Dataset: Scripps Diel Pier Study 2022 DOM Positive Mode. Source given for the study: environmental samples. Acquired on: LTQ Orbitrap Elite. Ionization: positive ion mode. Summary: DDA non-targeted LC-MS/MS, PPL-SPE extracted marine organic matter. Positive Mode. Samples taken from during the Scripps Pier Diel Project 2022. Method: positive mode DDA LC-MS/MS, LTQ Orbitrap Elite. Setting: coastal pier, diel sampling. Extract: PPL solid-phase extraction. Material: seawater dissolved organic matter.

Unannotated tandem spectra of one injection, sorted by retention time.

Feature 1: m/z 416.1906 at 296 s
[{175.1115, 0.35}|{192.1373, 1.00}|{193.1220, 0.69}|{291.1958, 0.56}|{318.2422, 0.49}|{318.2792, 0.40}|{370.1700, 0.24}|{388.1786, 0.40}|{398.1637, 0.41}|{398.2340, 0.40}]

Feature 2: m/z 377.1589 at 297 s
[{188.1933, 0.35}|{208.0814, 0.34}|{219.1134, 1.00}|{310.1248, 0.34}|{331.1569, 0.41}|{345.1048, 0.43}|{345.1462, 0.76}|{359.1543, 0.86}|{359.1990, 0.42}|{359.2421, 0.32}]

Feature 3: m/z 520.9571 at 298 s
[{57.9106, 0.30}|{117.9333, 0.31}|{131.0855, 0.46}|{219.2372, 0.28}|{224.1991, 0.30}|{405.1303, 0.31}|{442.1905, 0.33}|{488.1952, 0.54}|{503.1938, 0.47}|{503.3127, 1.00}]

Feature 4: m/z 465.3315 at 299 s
[{156.1009, 0.04}|{170.1171, 0.04}|{194.1172, 0.02}|{196.1328, 0.03}|{203.1426, 0.02}|{415.2933, 0.32}|{433.3040, 1.00}|{447.1761, 0.03}|{447.3243, 0.04}|{465.3331, 0.67}]

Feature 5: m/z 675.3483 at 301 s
[{75.0378, 0.05}|{176.1063, 0.17}|{177.1103, 0.02}|{206.1168, 0.02}|{234.1117, 0.02}|{601.2632, 0.01}|{601.3459, 0.23}|{602.3493, 0.11}|{603.3533, 0.01}|{675.3462, 1.00}]

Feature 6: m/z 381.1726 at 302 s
[{117.0362, 0.34}|{129.0363, 0.36}|{171.1160, 0.77}|{174.2156, 0.30}|{175.1111, 0.33}|{200.0368, 0.32}|{273.0989, 0.30}|{273.1474, 0.33}|{321.1519, 1.00}|{372.1752, 0.34}]

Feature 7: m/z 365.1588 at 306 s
[{138.8203, 0.05}|{162.8682, 0.05}|{195.8285, 0.04}|{262.9903, 0.05}|{300.8226, 0.04}|{305.1516, 0.07}|{337.1764, 0.08}|{347.1541, 0.09}|{359.9988, 0.10}|{365.1547, 1.00}]

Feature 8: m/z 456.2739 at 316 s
[{142.0866, 0.07}|{175.1112, 0.04}|{258.1850, 0.13}|{274.1800, 0.08}|{345.9009, 0.04}|{376.6768, 0.04}|{396.1353, 0.08}|{420.2520, 0.22}|{438.2630, 0.51}|{456.2785, 1.00}]

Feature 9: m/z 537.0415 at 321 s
[{110.0959, 0.15}|{117.0170, 0.22}|{180.9637, 0.29}|{286.1074, 0.20}|{430.2140, 0.75}|{431.2190, 0.23}|{437.3036, 0.20}|{487.2822, 0.26}|{518.3122, 0.46}|{519.3047, 1.00}]

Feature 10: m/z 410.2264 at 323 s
[{154.0859, 0.01}|{310.1736, 0.01}|{372.2522, 0.01}|{373.2552, 0.01}|{410.2263, 1.00}]

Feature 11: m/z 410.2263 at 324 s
[{154.0859, 0.01}|{164.1067, 0.01}|{310.1740, 0.01}|{372.2521, 0.02}|{373.2559, 0.01}|{410.2264, 1.00}]

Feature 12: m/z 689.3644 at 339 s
[{153.0903, 0.02}|{161.0954, 0.03}|{176.1062, 0.22}|{177.1143, 0.03}|{206.1172, 0.03}|{215.1065, 0.02}|{255.1000, 0.02}|{285.1223, 0.02}|{601.3454, 0.33}|{689.3622, 1.00}]

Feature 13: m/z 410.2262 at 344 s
[{127.0383, 0.01}|{154.0857, 0.02}|{164.1067, 0.01}|{236.1641, 0.01}|{310.1731, 0.01}|{372.2518, 0.01}|{410.2263, 1.00}]

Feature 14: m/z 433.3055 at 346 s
[{107.0852, 0.02}|{156.1011, 0.04}|{170.1166, 0.08}|{194.1169, 0.02}|{196.1321, 0.03}|{203.1425, 0.02}|{261.1958, 0.03}|{285.1123, 0.02}|{415.2943, 0.27}|{433.3076, 1.00}]

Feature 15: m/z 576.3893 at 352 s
[{63.9299, 0.03}|{166.1221, 1.00}|{167.1257, 0.16}|{308.2212, 0.08}|{309.2242, 0.10}|{539.3471, 0.07}|{557.3576, 0.38}|{558.3658, 0.11}|{576.3850, 0.51}]

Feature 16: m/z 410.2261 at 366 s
[{154.0858, 0.02}|{164.1064, 0.01}|{208.1335, 0.01}|{236.1640, 0.01}|{310.1739, 0.01}|{372.2529, 0.01}|{373.2549, 0.01}|{410.2267, 1.00}]

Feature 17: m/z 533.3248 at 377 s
[{123.9987, 0.28}|{168.1366, 0.29}|{278.2479, 1.00}|{489.2075, 0.30}|{489.3454, 0.79}|{515.0913, 0.33}|{515.2234, 0.55}|{515.3161, 0.47}|{515.3846, 0.85}|{527.9962, 0.45}]

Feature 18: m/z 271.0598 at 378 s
[{211.1120, 0.02}|{211.1475, 0.01}|{225.1267, 0.01}|{225.1640, 0.01}|{229.1213, 0.01}|{243.1361, 0.01}|{243.1719, 0.01}|{253.1196, 0.01}|{253.1579, 0.01}|{271.0593, 1.00}]

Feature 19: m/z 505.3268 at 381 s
[{389.2785, 0.10}|{469.3039, 0.12}|{487.3148, 1.00}|{505.3288, 0.80}]

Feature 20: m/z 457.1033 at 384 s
[{135.0801, 0.67}|{142.0859, 1.00}|{145.1006, 0.62}|{147.0799, 0.50}|{161.0963, 0.77}|{189.1267, 0.52}|{229.0047, 0.56}|{357.1165, 0.51}|{439.2509, 0.51}|{439.2982, 0.84}]

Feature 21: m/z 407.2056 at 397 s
[{123.0797, 0.05}|{147.0799, 0.05}|{161.0957, 0.05}|{175.1110, 0.06}|{187.1112, 0.06}|{205.1216, 0.08}|{229.1210, 0.05}|{285.1223, 0.09}|{389.1967, 0.08}|{407.2074, 1.00}]

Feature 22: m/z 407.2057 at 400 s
[{269.1180, 0.53}|{297.1133, 0.58}|{329.1396, 0.70}|{343.1930, 0.65}|{347.1512, 0.74}|{361.1599, 0.61}|{371.1845, 0.73}|{375.1478, 0.87}|{389.1612, 0.57}|{389.1993, 1.00}]

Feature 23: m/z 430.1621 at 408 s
[{151.0746, 0.62}|{183.1022, 0.57}|{366.2132, 0.66}|{370.1700, 0.64}|{384.2233, 0.62}|{394.1754, 1.00}|{394.2396, 0.98}|{398.1631, 0.62}|{412.1752, 0.61}|{412.2167, 0.86}]

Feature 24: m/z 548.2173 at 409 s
[{122.0958, 0.30}|{164.1063, 0.06}|{182.1169, 1.00}|{488.1945, 0.05}|{548.2114, 0.11}]

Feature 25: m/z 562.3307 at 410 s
[{156.1013, 0.06}|{470.2834, 0.02}|{488.2937, 0.15}|{489.2963, 0.04}|{526.3102, 0.06}|{527.3127, 0.02}|{543.3257, 0.01}|{544.3210, 0.20}|{545.3232, 0.06}|{562.3312, 1.00}]

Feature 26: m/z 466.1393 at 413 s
[{82.0649, 0.52}|{98.0963, 0.77}|{98.9941, 0.50}|{107.0854, 0.52}|{112.1114, 0.52}|{127.1323, 0.48}|{329.0671, 0.47}|{353.1366, 0.74}|{429.1931, 0.78}|{455.9999, 1.00}]

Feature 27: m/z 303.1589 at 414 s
[{69.0331, 0.48}|{151.0749, 0.18}|{215.1428, 0.12}|{219.1010, 0.34}|{243.1372, 0.66}|{245.1167, 0.24}|{257.1527, 0.21}|{261.1479, 0.22}|{285.1476, 0.25}|{303.1598, 1.00}]

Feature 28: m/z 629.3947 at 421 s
[{218.7523, 0.05}|{224.1478, 0.06}|{227.2310, 0.05}|{288.9369, 0.06}|{292.1548, 0.06}|{317.8717, 0.06}|{343.3134, 0.06}|{380.2550, 0.06}|{388.1824, 0.06}|{629.3922, 1.00}]

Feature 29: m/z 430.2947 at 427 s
[{95.0486, 0.13}|{96.0802, 0.88}|{109.0643, 0.13}|{109.1008, 0.09}|{112.0751, 0.67}|{121.0641, 0.11}|{121.1005, 0.09}|{126.0908, 0.12}|{133.0410, 0.15}|{430.2957, 1.00}]

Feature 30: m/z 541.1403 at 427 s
[{298.1997, 0.02}|{323.1088, 0.21}|{431.2022, 0.02}|{461.2128, 0.06}|{504.3695, 0.02}|{505.3697, 0.01}|{511.1289, 0.08}|{522.3799, 0.03}|{523.3867, 0.02}|{541.1384, 1.00}]

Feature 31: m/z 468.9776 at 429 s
[{169.0128, 0.06}|{174.0671, 0.12}|{175.0747, 0.05}|{176.0785, 0.01}|{186.0155, 0.02}|{300.9713, 0.01}|{324.0620, 0.01}|{326.9505, 0.01}|{342.0725, 0.01}|{468.9767, 1.00}]

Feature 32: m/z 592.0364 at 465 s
[{96.0803, 0.04}|{240.1146, 0.04}|{258.1248, 0.25}|{260.1219, 0.04}|{354.1378, 0.07}|{372.1478, 1.00}|{374.1452, 0.38}|{454.0717, 0.07}|{574.0237, 0.07}|{592.0349, 0.56}]

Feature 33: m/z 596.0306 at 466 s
[{258.1246, 0.16}|{260.1217, 0.17}|{372.1478, 0.24}|{373.1513, 0.12}|{374.1449, 1.00}|{375.1481, 0.14}|{376.1426, 0.36}|{456.0683, 0.06}|{578.0199, 0.07}|{596.0300, 0.63}]

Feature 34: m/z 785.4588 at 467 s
[{182.0117, 0.01}|{671.4116, 0.02}|{689.4160, 0.05}|{707.4216, 0.14}|{708.4385, 0.04}|{725.4335, 0.37}|{726.4365, 0.09}|{767.4428, 0.08}|{768.4619, 0.04}|{785.4554, 1.00}]

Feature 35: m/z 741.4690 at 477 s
[{133.1006, 0.08}|{163.1107, 0.05}|{205.1216, 0.04}|{217.1231, 0.05}|{251.0646, 0.04}|{274.7219, 0.04}|{423.1618, 0.04}|{478.1712, 0.05}|{681.4557, 0.14}|{741.4702, 1.00}]

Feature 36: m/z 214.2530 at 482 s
[{213.0695, 0.67}|{213.1062, 0.01}|{213.2403, 0.01}|{214.0755, 0.51}|{214.1282, 0.05}|{214.1560, 0.02}|{214.2523, 1.00}]

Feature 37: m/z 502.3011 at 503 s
[{81.0692, 0.61}|{107.0844, 0.71}|{109.0639, 0.86}|{175.1107, 0.75}|{179.1056, 0.55}|{194.1163, 0.56}|{231.1373, 0.71}|{347.1649, 0.79}|{440.2772, 0.60}|{484.2367, 1.00}]

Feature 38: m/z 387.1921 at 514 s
[{83.0487, 0.03}|{101.0592, 0.03}|{175.0151, 0.15}|{231.0777, 0.08}|{275.0672, 0.11}|{327.1595, 0.02}|{331.1296, 1.00}|{369.2069, 0.04}|{369.2434, 0.02}]

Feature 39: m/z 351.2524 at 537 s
[{121.1007, 0.14}|{133.1006, 0.12}|{135.1164, 0.12}|{147.1164, 0.18}|{149.1318, 0.15}|{161.1318, 0.46}|{175.1476, 0.25}|{231.2095, 0.16}|{241.1943, 0.41}|{259.2047, 1.00}]

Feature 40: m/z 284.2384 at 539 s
[{256.1352, 0.01}|{268.0518, 0.01}|{284.2360, 1.00}]

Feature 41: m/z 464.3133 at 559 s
[{97.0641, 0.02}|{100.1114, 0.02}|{200.1272, 0.03}|{254.1143, 0.04}|{325.2721, 0.13}|{428.3354, 0.88}|{464.3124, 1.00}]

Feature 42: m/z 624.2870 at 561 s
[{156.1044, 0.03}|{434.2611, 0.04}|{490.2899, 0.06}|{508.3000, 0.19}|{525.3167, 0.07}|{526.3105, 1.00}|{532.2382, 0.03}|{588.2646, 0.06}|{606.2765, 0.13}|{624.2856, 0.42}]

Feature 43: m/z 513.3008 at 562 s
[{139.0148, 0.20}|{184.0728, 0.09}|{185.0762, 0.02}|{201.0351, 0.02}|{213.0511, 0.09}|{313.2267, 0.02}|{313.2410, 0.02}|{313.2723, 1.00}|{433.2691, 0.04}|{513.3043, 0.29}]

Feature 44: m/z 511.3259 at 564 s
[{107.0853, 0.19}|{109.1008, 0.28}|{119.0851, 0.16}|{121.1011, 0.19}|{133.1007, 0.20}|{147.1162, 0.16}|{159.1161, 0.15}|{163.1115, 0.17}|{479.2356, 0.16}|{511.3186, 1.00}]

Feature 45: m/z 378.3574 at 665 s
[{54.9756, 0.57}|{100.9777, 0.60}|{105.8545, 0.66}|{119.8910, 0.73}|{120.8316, 0.63}|{150.1143, 0.70}|{151.0958, 0.65}|{213.1648, 0.66}|{360.2746, 1.00}]

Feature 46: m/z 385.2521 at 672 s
[{105.0700, 0.04}|{221.0967, 0.06}|{223.1129, 0.06}|{261.1288, 0.06}|{273.1285, 0.06}|{275.1443, 0.04}|{288.1509, 0.05}|{315.1752, 0.05}|{370.2296, 0.07}|{385.2502, 1.00}]

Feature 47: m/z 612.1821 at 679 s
[{91.0569, 0.44}|{167.0548, 0.33}|{239.0941, 0.59}|{241.0909, 0.28}|{299.0608, 0.40}|{301.0581, 0.33}|{355.0688, 0.59}|{356.0691, 0.39}|{357.0668, 1.00}|{375.0773, 0.28}]

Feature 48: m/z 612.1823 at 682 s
[{91.0568, 0.40}|{167.0545, 0.30}|{239.0939, 0.59}|{241.0916, 0.32}|{299.0601, 0.39}|{301.0580, 0.32}|{355.0688, 0.57}|{356.0697, 0.37}|{357.0660, 1.00}|{375.0780, 0.26}]

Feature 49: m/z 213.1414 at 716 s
[{129.0471, 0.03}|{131.0262, 0.01}|{145.0423, 0.11}|{147.0217, 0.02}|{179.0998, 0.02}|{195.1307, 0.13}|{197.1102, 0.05}|{213.1411, 1.00}]

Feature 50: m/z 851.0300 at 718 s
[{385.0389, 0.06}|{505.9760, 0.12}|{506.9676, 1.00}|{508.9666, 0.74}|{529.9847, 0.24}|{531.9867, 0.12}|{659.1567, 0.06}|{663.1322, 0.06}|{744.0226, 0.09}|{851.0313, 0.56}]

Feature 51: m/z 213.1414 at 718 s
[{129.0479, 0.01}|{145.0422, 0.07}|{147.0223, 0.01}|{179.0998, 0.01}|{195.1307, 0.08}|{197.1100, 0.04}|{213.1412, 1.00}]

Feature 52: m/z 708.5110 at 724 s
[{55.0294, 0.05}|{439.2008, 0.06}|{495.2635, 0.86}|{551.3258, 1.00}|{607.3881, 0.42}|{663.4503, 0.05}]

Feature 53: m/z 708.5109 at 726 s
[{55.0295, 0.04}|{439.2033, 0.06}|{495.2640, 0.81}|{551.3264, 1.00}|{607.3893, 0.39}|{663.4503, 0.05}]

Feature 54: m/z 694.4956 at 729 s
[{55.0292, 0.04}|{360.6967, 0.04}|{391.8915, 0.04}|{439.2048, 0.08}|{446.4374, 0.04}|{495.2639, 0.95}|{544.8696, 0.04}|{551.3264, 1.00}|{607.3888, 0.35}|{663.4598, 0.06}]

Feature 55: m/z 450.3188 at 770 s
[{50.0350, 0.04}|{150.8092, 0.04}|{322.9178, 0.03}|{337.3253, 0.04}|{357.9284, 0.03}|{358.3064, 0.19}|{360.3224, 1.00}|{404.3147, 0.09}|{408.4705, 0.03}|{450.3169, 0.98}]

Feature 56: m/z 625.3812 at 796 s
[{57.0279, 0.05}|{152.8602, 0.03}|{282.1803, 0.03}|{290.3298, 0.03}|{303.0958, 0.03}|{401.1305, 0.15}|{457.1922, 0.54}|{513.2545, 1.00}|{569.3233, 0.06}|{584.7152, 0.03}]

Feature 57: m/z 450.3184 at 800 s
[{50.0352, 0.05}|{81.0574, 0.03}|{146.8377, 0.02}|{196.0334, 0.04}|{358.3074, 0.22}|{360.3222, 1.00}|{404.3148, 0.07}|{424.0321, 0.02}|{444.7023, 0.02}|{450.3171, 0.87}]

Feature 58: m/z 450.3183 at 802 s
[{50.0348, 0.04}|{107.0854, 0.03}|{109.9037, 0.03}|{216.1659, 0.03}|{231.0689, 0.03}|{358.3066, 0.21}|{360.3222, 1.00}|{376.3186, 0.04}|{404.3083, 0.09}|{450.3173, 0.96}]

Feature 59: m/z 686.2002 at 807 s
[{91.0568, 0.37}|{167.0548, 0.33}|{225.0424, 0.23}|{239.0940, 0.45}|{299.0607, 0.21}|{355.0688, 0.24}|{357.0663, 0.28}|{359.0268, 0.80}|{360.0275, 0.47}|{361.0248, 1.00}]

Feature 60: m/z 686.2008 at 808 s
[{91.0567, 0.39}|{167.0546, 0.40}|{225.0420, 0.25}|{239.0938, 0.45}|{241.0905, 0.19}|{355.0683, 0.23}|{357.0660, 0.28}|{359.0266, 0.86}|{360.0271, 0.47}|{361.0247, 1.00}]

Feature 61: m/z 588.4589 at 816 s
[{167.0177, 0.01}|{273.0010, 0.01}|{348.2495, 0.23}|{352.9612, 0.01}|{360.9011, 0.01}|{383.8463, 0.01}|{412.4187, 0.01}|{496.8368, 0.01}|{520.2623, 0.01}|{588.4653, 1.00}]

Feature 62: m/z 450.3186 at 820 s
[{50.0351, 0.05}|{67.0737, 0.03}|{126.0896, 0.03}|{147.1193, 0.03}|{358.3069, 0.18}|{360.3219, 1.00}|{372.4294, 0.03}|{404.3131, 0.09}|{436.2271, 0.03}|{450.3172, 0.68}]

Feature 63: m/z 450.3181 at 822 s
[{125.8886, 0.04}|{175.7831, 0.03}|{247.9646, 0.03}|{270.1413, 0.03}|{298.9262, 0.03}|{320.9086, 0.03}|{358.3071, 0.20}|{360.3224, 1.00}|{404.3113, 0.09}|{450.3170, 0.75}]

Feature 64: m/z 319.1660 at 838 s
[{254.8436, 0.06}|{254.8875, 0.10}|{272.8538, 0.61}|{295.8695, 0.19}|{298.8225, 0.14}|{301.8094, 0.08}|{302.8170, 0.16}|{308.8069, 0.14}|{314.8169, 0.15}|{319.1653, 1.00}]

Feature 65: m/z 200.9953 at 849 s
[{131.9733, 0.36}|{133.9890, 0.15}|{149.9839, 0.71}|{159.9688, 0.23}|{172.9997, 0.35}|{173.0948, 0.31}|{177.0691, 0.48}|{177.9550, 0.15}|{177.9788, 1.00}|{200.9949, 0.42}]

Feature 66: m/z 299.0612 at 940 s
[{225.0902, 0.52}|{225.1273, 0.57}|{239.1047, 0.57}|{253.0844, 0.65}|{253.1219, 0.86}|{257.1163, 0.61}|{271.0952, 0.59}|{271.1324, 0.95}|{271.1682, 0.57}|{281.1158, 1.00}]

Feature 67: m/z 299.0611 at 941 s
[{225.1273, 0.78}|{227.1078, 0.49}|{239.1066, 0.65}|{239.1433, 0.49}|{253.1222, 0.78}|{253.1594, 0.56}|{257.1172, 0.76}|{271.1332, 0.76}|{281.1171, 1.00}|{281.1537, 0.66}]
